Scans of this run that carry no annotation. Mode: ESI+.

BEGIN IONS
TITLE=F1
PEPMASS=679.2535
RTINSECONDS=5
365.136 999
337.105 583
366.140 247
338.109 83
367.141 26
END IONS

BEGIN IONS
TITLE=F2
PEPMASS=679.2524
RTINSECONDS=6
365.136 999
337.105 433
366.140 191
338.109 79
367.146 20
END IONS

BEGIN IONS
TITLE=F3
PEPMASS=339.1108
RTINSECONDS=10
337.104 999
105.034 304
163.074 178
149.013 51
131.002 50
149.059 49
339.112 48
150.983 48
167.027 43
215.022 38
END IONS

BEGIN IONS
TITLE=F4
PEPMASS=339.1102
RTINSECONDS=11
337.103 999
105.033 281
163.074 189
149.060 46
215.023 34
END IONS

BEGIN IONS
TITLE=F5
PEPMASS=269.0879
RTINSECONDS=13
220.982 999
192.987 601
164.991 512
267.162 226
221.984 197
202.971 190
174.976 133
165.992 120
146.982 111
193.989 102
END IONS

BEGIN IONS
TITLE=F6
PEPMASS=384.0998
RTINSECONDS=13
203.053 999
149.060 827
105.034 333
199.046 149
205.067 147
218.983 122
204.056 109
161.031 103
150.063 91
355.103 88
END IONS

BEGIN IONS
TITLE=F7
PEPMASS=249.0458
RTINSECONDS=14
147.014 999
119.019 748
161.029 630
129.004 622
131.018 450
143.019 414
173.029 378
137.030 308
101.009 261
149.028 235
END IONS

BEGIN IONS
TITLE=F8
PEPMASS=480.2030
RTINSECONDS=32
166.086 999
120.081 889
337.102 107
149.061 102
167.093 80
121.084 80
131.051 59
150.064 34
307.120 32
END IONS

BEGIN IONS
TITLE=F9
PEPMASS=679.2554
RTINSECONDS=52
365.138 999
337.106 538
366.140 214
338.109 147
367.139 36
467.253 24
END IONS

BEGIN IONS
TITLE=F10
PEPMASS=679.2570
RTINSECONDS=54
365.138 999
337.107 532
366.141 248
338.111 101
367.145 41
467.258 31
437.244 24
END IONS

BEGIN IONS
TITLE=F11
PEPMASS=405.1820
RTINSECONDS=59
217.076 999
245.072 785
199.067 506
263.083 450
235.087 395
181.055 103
218.080 84
188.071 75
246.074 62
227.058 56
END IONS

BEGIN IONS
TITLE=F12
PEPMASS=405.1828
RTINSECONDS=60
217.076 999
245.071 759
199.066 428
263.082 407
235.086 337
227.060 119
181.052 97
218.080 75
246.077 52
219.079 50
END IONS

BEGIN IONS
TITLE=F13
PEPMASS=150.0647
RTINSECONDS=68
105.036 999
95.050 313
77.040 182
106.042 35
150.064 26
END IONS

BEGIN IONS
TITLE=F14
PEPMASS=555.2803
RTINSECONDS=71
309.183 999
307.168 333
339.194 217
230.140 193
375.215 187
310.190 165
337.111 148
355.190 147
231.171 136
229.157 133
END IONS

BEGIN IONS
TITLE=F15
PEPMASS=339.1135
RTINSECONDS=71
337.109 999
181.085 455
105.035 260
183.101 182
163.076 161
179.074 71
149.016 66
217.076 63
163.043 59
215.022 53
END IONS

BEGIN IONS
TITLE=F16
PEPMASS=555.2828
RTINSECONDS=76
309.184 999
339.196 260
375.216 217
182.120 211
357.207 197
307.168 188
150.093 165
310.187 163
216.126 135
231.173 127
END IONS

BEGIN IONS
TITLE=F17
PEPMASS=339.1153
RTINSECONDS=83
337.108 999
105.036 287
163.078 162
181.086 76
339.111 62
181.048 56
197.024 40
END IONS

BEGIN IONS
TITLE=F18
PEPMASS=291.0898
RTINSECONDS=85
139.040 999
123.046 680
147.046 381
207.069 191
161.061 174
119.051 90
165.056 81
179.071 73
153.105 59
140.044 53
END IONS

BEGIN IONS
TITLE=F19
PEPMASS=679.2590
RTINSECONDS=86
365.140 999
337.108 490
366.145 170
338.112 92
367.146 27
END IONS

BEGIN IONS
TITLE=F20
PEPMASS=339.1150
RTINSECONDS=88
337.110 999
105.035 324
163.078 144
337.064 80
139.042 66
339.112 60
137.061 52
215.026 47
197.016 46
END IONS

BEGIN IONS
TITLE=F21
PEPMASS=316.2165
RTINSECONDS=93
149.062 999
105.035 400
216.126 193
150.065 112
159.067 80
316.216 51
176.094 40
115.041 37
106.039 36
99.046 21
END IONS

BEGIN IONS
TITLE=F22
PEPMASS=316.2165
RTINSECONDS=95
149.062 999
105.035 410
216.126 215
150.065 107
159.067 101
316.216 61
176.094 43
115.041 38
217.130 30
106.038 29
END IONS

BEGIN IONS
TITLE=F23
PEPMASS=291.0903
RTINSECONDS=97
139.041 999
123.046 566
147.046 220
161.061 160
207.068 122
119.050 108
165.056 77
124.049 64
143.051 59
179.072 56
END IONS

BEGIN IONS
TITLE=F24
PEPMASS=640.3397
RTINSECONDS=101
394.241 999
277.197 497
424.250 406
305.191 224
395.239 221
230.141 156
196.137 155
406.241 150
281.155 133
164.109 131
END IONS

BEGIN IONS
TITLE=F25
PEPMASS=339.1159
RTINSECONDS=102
337.110 999
105.035 268
163.079 259
337.045 43
END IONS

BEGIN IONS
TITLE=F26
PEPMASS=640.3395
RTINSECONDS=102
394.240 999
424.251 600
277.196 476
305.189 356
395.242 257
406.241 254
307.208 232
196.135 227
194.118 132
278.202 131
END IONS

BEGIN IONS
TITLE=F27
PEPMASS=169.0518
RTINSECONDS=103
111.010 999
126.033 453
141.056 426
68.999 91
111.046 65
127.038 61
124.018 54
98.038 41
109.032 37
84.965 33
END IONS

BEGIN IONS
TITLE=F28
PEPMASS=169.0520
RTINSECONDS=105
111.009 999
141.057 394
126.032 339
69.000 112
84.961 75
142.061 65
112.012 50
97.031 36
169.054 36
124.019 27
END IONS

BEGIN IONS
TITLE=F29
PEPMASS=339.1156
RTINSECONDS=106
337.110 999
105.035 353
163.079 211
169.052 61
247.050 41
339.113 38
END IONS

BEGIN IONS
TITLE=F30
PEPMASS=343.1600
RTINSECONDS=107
105.035 999
163.078 923
181.051 139
164.082 85
106.038 76
197.134 34
95.050 31
149.016 26
END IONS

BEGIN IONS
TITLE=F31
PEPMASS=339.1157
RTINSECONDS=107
337.110 999
105.036 306
163.077 239
169.054 39
215.027 38
181.048 36
END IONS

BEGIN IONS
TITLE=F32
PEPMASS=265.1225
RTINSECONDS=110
130.052 999
91.056 515
84.046 394
215.026 163
129.069 115
197.017 114
105.036 84
136.078 62
179.009 58
92.056 53
END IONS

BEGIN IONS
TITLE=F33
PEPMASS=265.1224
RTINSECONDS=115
130.052 999
91.056 515
84.047 386
136.078 179
147.079 109
215.027 82
131.056 62
83.062 55
92.058 51
199.031 46
END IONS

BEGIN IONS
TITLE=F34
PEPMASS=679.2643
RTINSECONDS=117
365.142 999
337.111 624
366.148 223
338.113 77
339.119 23
367.147 23
END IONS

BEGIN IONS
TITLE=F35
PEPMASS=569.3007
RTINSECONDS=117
323.202 999
196.135 307
337.111 244
353.214 215
324.205 202
371.220 201
389.236 142
365.146 141
245.189 135
164.111 117
END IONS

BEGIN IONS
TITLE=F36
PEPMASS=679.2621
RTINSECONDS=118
365.142 999
337.110 503
366.146 210
338.115 95
367.151 30
339.121 20
END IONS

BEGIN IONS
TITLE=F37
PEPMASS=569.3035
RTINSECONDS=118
323.202 999
196.136 271
371.222 207
353.215 172
389.235 162
337.112 157
533.282 147
245.189 125
324.203 121
230.143 109
END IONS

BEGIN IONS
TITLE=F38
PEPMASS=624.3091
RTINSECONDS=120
622.040 999
540.015 110
477.998 39
558.025 34
393.979 26
476.001 22
END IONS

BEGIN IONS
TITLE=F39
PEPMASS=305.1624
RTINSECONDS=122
305.162 999
137.062 272
138.065 33
122.038 24
105.035 12
215.027 11
94.042 10
153.074 10
181.065 10
217.042 10
END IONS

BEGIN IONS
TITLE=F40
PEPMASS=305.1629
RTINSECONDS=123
305.163 999
137.062 297
138.066 31
122.038 21
105.034 13
181.072 13
213.095 11
215.028 8
149.063 8
179.007 8
END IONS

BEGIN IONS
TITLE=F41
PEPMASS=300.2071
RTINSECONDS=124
137.062 999
89.061 361
141.106 358
105.034 112
181.067 86
113.107 67
133.090 66
122.041 64
177.116 63
211.113 61
END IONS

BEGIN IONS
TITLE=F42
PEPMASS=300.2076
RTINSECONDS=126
137.063 999
141.105 345
89.062 287
133.089 196
169.099 121
138.067 92
113.109 85
211.111 81
177.115 69
283.184 66
END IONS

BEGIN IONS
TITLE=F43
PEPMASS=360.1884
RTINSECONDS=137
181.053 999
163.078 941
105.036 674
182.058 131
171.068 73
164.083 68
197.088 64
151.043 62
153.057 61
137.062 55
END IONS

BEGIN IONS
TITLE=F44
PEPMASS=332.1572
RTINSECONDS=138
149.063 999
105.036 215
167.073 112
150.066 94
137.063 75
END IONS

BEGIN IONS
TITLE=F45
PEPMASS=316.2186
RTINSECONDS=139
149.063 999
105.036 429
102.094 222
150.066 101
123.119 83
316.219 52
81.073 37
106.040 35
252.147 30
128.111 28
END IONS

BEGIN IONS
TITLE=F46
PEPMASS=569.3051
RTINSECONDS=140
323.204 999
324.208 236
371.227 164
196.138 134
353.216 129
245.192 121
164.111 116
389.239 114
230.143 66
210.117 63
END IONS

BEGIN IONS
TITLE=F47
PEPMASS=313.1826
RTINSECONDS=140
149.063 999
105.036 380
251.145 274
313.183 150
102.094 128
269.156 91
150.066 70
123.119 50
295.171 44
233.134 42
END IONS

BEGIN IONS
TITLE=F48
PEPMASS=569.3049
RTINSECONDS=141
323.205 999
196.138 212
324.208 203
371.227 187
353.216 148
245.192 123
389.238 109
164.110 102
230.143 77
533.283 75
END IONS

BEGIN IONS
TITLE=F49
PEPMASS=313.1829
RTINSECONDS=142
149.063 999
105.036 352
251.145 325
313.182 179
102.094 179
269.155 108
295.172 84
233.134 67
123.120 64
150.065 53
END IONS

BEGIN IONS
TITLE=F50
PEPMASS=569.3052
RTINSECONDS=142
323.204 999
196.137 246
371.227 232
324.208 210
353.215 162
245.191 150
389.237 138
164.111 130
230.144 91
533.284 85
END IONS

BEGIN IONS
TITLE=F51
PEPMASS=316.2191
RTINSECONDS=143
149.063 999
102.094 394
105.036 365
123.119 149
316.219 90
150.066 89
81.072 59
128.111 52
115.042 52
106.040 31
END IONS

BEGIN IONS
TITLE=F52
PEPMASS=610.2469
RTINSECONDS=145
126.025 999
331.212 981
333.229 952
349.225 685
458.248 664
474.243 589
476.259 517
321.230 515
464.261 428
351.241 411
END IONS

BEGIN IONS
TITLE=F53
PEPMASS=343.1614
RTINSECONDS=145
163.079 999
105.036 971
211.149 113
153.057 80
181.054 77
193.137 72
106.038 63
185.086 53
164.083 51
341.174 30
END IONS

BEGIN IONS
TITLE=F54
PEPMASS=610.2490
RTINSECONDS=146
126.025 999
333.230 930
331.213 914
349.224 828
476.258 732
458.246 626
464.259 621
321.229 559
474.245 511
494.268 450
END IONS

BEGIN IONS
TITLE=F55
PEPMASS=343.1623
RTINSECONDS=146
163.079 999
105.036 932
211.149 129
193.138 84
181.055 72
164.084 65
106.040 60
305.195 36
77.041 35
153.057 33
END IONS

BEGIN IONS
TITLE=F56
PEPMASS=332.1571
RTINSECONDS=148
149.063 999
105.036 243
150.067 108
END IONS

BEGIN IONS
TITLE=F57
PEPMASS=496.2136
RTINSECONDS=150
185.085 999
153.058 146
186.089 134
209.087 128
227.096 125
197.086 98
251.131 95
194.060 85
281.107 53
154.066 52
END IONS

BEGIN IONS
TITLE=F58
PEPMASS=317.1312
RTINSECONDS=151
149.063 999
105.036 350
182.062 138
194.063 134
150.067 122
197.086 113
167.074 82
178.067 71
209.086 47
106.039 35
END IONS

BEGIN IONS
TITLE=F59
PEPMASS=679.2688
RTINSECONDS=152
365.145 999
337.114 491
366.148 231
338.117 93
367.150 44
243.106 21
END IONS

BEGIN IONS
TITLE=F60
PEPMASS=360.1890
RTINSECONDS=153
163.080 999
105.036 459
139.054 94
86.099 92
123.046 73
167.050 70
209.056 69
164.080 65
208.100 58
END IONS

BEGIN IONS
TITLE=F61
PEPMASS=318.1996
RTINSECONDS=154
85.031 999
157.090 737
149.063 732
150.066 556
318.200 442
139.080 358
175.101 271
105.037 255
144.106 226
106.039 194
END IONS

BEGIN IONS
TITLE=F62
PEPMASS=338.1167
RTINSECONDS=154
137.064 999
338.116 824
246.053 208
85.031 183
121.067 133
322.140 133
323.214 120
145.059 119
188.085 119
251.141 116
END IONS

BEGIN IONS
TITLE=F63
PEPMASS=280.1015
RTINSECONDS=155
124.090 999
204.049 634
108.047 607
156.016 489
92.052 383
213.119 190
186.038 132
122.075 85
125.093 83
110.063 56
END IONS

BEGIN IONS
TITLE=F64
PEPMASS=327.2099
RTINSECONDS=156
89.063 999
133.089 522
221.132 453
239.146 418
325.170 232
309.183 163
237.128 157
193.137 142
263.145 130
177.119 127
END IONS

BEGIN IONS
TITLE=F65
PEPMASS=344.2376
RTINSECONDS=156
89.062 999
163.080 848
133.090 843
105.037 823
177.117 232
327.211 141
106.039 93
164.083 69
90.066 58
140.049 43
END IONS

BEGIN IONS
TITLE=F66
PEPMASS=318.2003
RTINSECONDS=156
149.064 999
150.068 719
105.036 373
106.039 211
157.090 176
85.032 171
103.043 108
83.089 84
318.197 74
151.067 63
END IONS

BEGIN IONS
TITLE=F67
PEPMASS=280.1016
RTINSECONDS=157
124.090 999
108.047 603
204.049 577
156.016 463
92.052 371
213.119 190
186.038 129
122.075 80
125.093 75
110.063 60
END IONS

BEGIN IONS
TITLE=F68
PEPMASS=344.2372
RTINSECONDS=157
105.036 999
163.080 980
133.089 519
89.062 498
164.083 178
106.039 80
186.155 75
177.117 71
246.051 54
327.217 50
END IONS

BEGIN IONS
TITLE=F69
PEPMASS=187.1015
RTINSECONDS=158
95.089 999
123.084 919
81.073 390
79.057 387
105.073 386
67.057 138
105.049 133
96.092 90
93.073 80
151.077 62
END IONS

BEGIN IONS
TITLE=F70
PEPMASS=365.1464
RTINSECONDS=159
363.172 999
365.150 319
305.165 272
217.082 56
243.061 52
347.181 51
306.171 47
261.074 46
121.067 45
105.036 39
END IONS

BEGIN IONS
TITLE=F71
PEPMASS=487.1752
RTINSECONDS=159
301.081 999
209.083 393
302.082 174
303.080 59
210.088 47
144.106 37
226.029 29
END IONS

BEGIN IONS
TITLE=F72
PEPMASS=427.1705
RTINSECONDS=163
150.081 999
283.215 154
151.084 118
295.123 73
155.093 62
264.126 55
147.119 53
427.175 42
251.191 39
239.109 37
END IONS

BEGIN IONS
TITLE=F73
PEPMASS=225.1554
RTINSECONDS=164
207.154 999
179.160 305
96.071 147
208.157 111
109.080 85
95.057 63
105.039 55
111.092 47
91.056 39
123.084 37
END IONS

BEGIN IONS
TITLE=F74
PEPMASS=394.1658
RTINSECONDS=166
216.093 999
300.117 599
240.094 421
217.097 158
230.110 142
301.121 121
246.105 110
268.091 83
241.098 81
204.094 59
END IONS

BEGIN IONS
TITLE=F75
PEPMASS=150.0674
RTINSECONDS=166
105.038 999
95.052 278
77.042 178
106.040 47
END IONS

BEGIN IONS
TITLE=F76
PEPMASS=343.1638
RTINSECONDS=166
105.037 999
163.079 802
221.096 126
164.083 103
121.067 81
106.039 74
341.210 40
95.053 40
341.167 33
211.082 32
END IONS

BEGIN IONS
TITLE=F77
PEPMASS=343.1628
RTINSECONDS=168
105.037 999
163.079 995
221.100 139
241.103 111
164.081 106
106.039 92
121.068 80
181.053 80
226.091 79
301.126 76
END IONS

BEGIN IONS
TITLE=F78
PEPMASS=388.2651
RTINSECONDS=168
89.063 999
133.090 945
177.118 332
371.239 150
134.091 68
283.184 59
327.211 51
107.074 50
221.140 36
87.049 34
END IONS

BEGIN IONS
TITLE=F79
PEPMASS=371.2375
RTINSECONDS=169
89.063 999
133.089 987
177.116 205
149.065 155
134.092 89
167.075 77
369.198 75
87.048 64
105.074 63
107.072 63
END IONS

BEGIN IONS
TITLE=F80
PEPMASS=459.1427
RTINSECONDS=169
208.034 999
182.055 977
175.124 612
327.097 437
284.172 144
209.036 112
441.260 98
116.074 73
183.059 65
242.161 53
END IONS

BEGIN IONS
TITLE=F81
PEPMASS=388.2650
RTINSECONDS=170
89.063 999
133.089 860
177.117 226
371.238 133
87.048 70
90.065 46
121.072 38
219.164 35
327.211 34
105.038 33
END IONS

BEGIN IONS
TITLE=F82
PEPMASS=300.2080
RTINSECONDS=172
202.114 999
143.099 723
216.129 659
159.070 555
145.053 477
123.120 308
245.158 285
102.094 242
84.084 236
115.043 225
END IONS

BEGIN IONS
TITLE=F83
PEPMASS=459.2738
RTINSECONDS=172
175.123 999
459.280 199
265.149 149
412.268 99
251.131 67
175.078 63
182.052 59
233.085 58
116.071 55
149.065 54
END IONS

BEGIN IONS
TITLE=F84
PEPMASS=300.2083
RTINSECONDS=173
202.114 999
216.130 804
143.099 783
145.054 737
159.071 526
115.043 378
123.121 330
245.156 313
102.095 292
84.084 257
END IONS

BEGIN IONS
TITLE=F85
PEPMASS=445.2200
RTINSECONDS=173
265.151 999
193.092 265
247.140 250
266.154 183
187.117 155
159.121 117
159.085 109
199.119 102
175.080 102
229.129 100
END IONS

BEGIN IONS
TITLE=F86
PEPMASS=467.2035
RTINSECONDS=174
467.201 999
183.070 177
151.043 150
465.226 122
153.132 111
239.134 110
123.047 87
155.074 85
255.118 67
135.119 61
END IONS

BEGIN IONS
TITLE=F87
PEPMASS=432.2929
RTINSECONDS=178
89.063 999
133.090 968
177.117 317
415.265 121
249.073 75
107.074 65
134.093 62
87.048 41
90.067 41
231.062 36
END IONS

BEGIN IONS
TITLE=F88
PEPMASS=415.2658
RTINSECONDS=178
89.063 999
133.089 740
202.113 345
177.117 139
239.130 134
216.127 120
145.055 96
241.110 69
413.230 64
87.047 56
END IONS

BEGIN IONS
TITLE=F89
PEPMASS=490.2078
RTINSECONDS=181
253.203 999
271.213 467
157.106 232
199.154 206
254.207 198
159.121 166
351.173 124
145.105 114
197.137 109
272.218 99
END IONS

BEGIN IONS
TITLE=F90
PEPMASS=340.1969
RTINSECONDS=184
116.074 999
105.037 941
163.080 891
197.134 873
86.100 378
129.071 273
84.048 250
338.122 240
338.254 227
70.069 190
END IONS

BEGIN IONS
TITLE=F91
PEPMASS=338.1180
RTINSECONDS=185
116.074 999
197.134 587
129.069 459
86.100 304
338.116 295
84.047 287
70.068 246
320.244 194
193.141 118
117.076 103
END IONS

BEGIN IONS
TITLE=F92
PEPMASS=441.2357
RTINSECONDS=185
357.191 999
264.131 644
120.084 495
198.097 453
405.214 385
387.200 215
358.195 188
246.120 187
210.119 179
265.133 161
END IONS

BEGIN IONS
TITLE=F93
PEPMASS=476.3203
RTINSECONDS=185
133.090 999
89.063 645
177.118 357
459.293 156
134.092 76
221.144 67
87.047 53
460.296 47
131.074 35
175.103 33
END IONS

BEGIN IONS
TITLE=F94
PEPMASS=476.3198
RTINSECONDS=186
133.090 999
89.063 784
177.116 383
459.292 151
134.092 139
221.142 45
460.305 42
249.120 36
137.064 36
90.065 35
END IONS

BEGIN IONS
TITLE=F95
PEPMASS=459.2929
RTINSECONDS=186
89.063 999
133.090 811
177.118 212
137.063 127
87.047 72
249.120 72
109.070 71
149.064 71
153.098 55
151.076 52
END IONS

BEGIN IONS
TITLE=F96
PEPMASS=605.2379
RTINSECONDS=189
605.238 999
213.130 166
167.074 137
291.128 135
296.204 127
365.146 110
197.133 100
445.198 86
249.119 81
337.114 67
END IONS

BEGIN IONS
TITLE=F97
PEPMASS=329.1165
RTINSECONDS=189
149.064 999
105.038 305
211.150 133
193.139 75
167.077 67
98.980 58
313.164 55
149.100 50
125.065 49
151.042 43
END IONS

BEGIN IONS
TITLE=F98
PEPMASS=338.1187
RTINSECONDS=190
338.119 999
197.137 711
255.182 606
116.074 574
145.106 556
121.069 435
323.199 393
81.073 370
167.078 354
217.103 351
END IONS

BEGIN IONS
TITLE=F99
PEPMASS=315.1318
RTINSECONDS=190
149.064 999
105.037 377
150.068 100
151.043 32
106.040 28
END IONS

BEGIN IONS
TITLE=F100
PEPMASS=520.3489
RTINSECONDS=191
133.090 999
89.063 577
219.108 423
177.117 410
503.322 192
337.114 131
134.094 77
504.322 75
221.147 65
90.067 52
END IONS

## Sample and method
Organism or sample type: Homo sapiens
MS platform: maXis
Preparation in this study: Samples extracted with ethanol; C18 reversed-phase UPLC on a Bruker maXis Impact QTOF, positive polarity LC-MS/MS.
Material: feces
Method: C18 RP-UPLC maXis Impact positive mode
Clinical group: healthy late preterm infant
